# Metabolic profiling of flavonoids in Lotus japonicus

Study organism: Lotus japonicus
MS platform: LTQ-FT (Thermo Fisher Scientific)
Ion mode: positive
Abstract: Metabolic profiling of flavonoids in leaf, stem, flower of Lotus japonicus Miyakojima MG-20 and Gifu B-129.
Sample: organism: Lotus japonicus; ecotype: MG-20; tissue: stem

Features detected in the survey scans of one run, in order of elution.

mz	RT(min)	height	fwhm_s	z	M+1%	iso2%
634.9257	24.30	1.7e4	11	-	-	-
309.9975	24.30	1.7e4	18	-	-	-
562.1334	24.32	1.3e4	9	-	-	-
634.7253	24.32	1.2e4	10	-	-	-
529.2726	24.32	1.1e4	11	3	64	-
805.2023	24.36	1.0e4	8	1	29	-
309.9974	24.41	1.6e4	4	-	-	-
792.1862	24.41	1.3e4	6	2	85	-
397.5980	24.41	1.2e4	8	2	26	-
257.7403	24.41	9.0e3	7	3	34	-
827.1324	24.41	8.4e3	8	1	46	-
386.6070	24.43	3.7e4	8	2	25	-
611.1602	24.43	3.0e4	8	1	29	-
271.1878	24.43	2.2e4	19	1	20	-
386.6030	24.43	1.7e4	8	2	79	-
308.0004	24.44	1.6e4	30	-	-	-
387.1332	24.44	1.2e4	9	1	17	-
235.1803	24.48	1.7e4	17	-	-	-
249.2058	24.48	1.7e4	40	-	-	-
260.1126	24.48	1.5e4	8	1	18	-
413.1413	24.48	9.1e3	8	-	-	-
426.6805	24.53	9.3e3	7	2	46	-
852.3534	24.53	9.1e3	7	1	36	-
309.9974	24.58	1.6e4	6	-	-	-
784.1491	24.60	1.5e4	7	1	31	-
356.1550	24.60	9.1e3	9	-	-	-
361.1104	24.61	8.5e3	9	-	-	-
626.2286	24.63	1.8e4	6	1	27	-
631.1841	24.63	1.3e4	7	1	30	-
376.0379	24.66	2.7e4	22	-	-	-
595.1453	24.66	9.1e3	10	1	31	-
309.9974	24.68	1.7e4	18	1	12	26
813.2913	24.70	2.6e4	6	1	45	-
543.2180	24.70	2.0e4	7	1	35	-
706.2121	24.71	1.3e4	10	1	47	-
557.2337	24.71	1.1e4	7	-	-	-
768.3541	24.71	1.0e4	5	-	-	-
847.2389	24.71	9.3e3	10	-	-	-
466.2181	24.73	2.4e4	15	1	22	-
799.2318	24.73	1.5e4	19	1	48	-
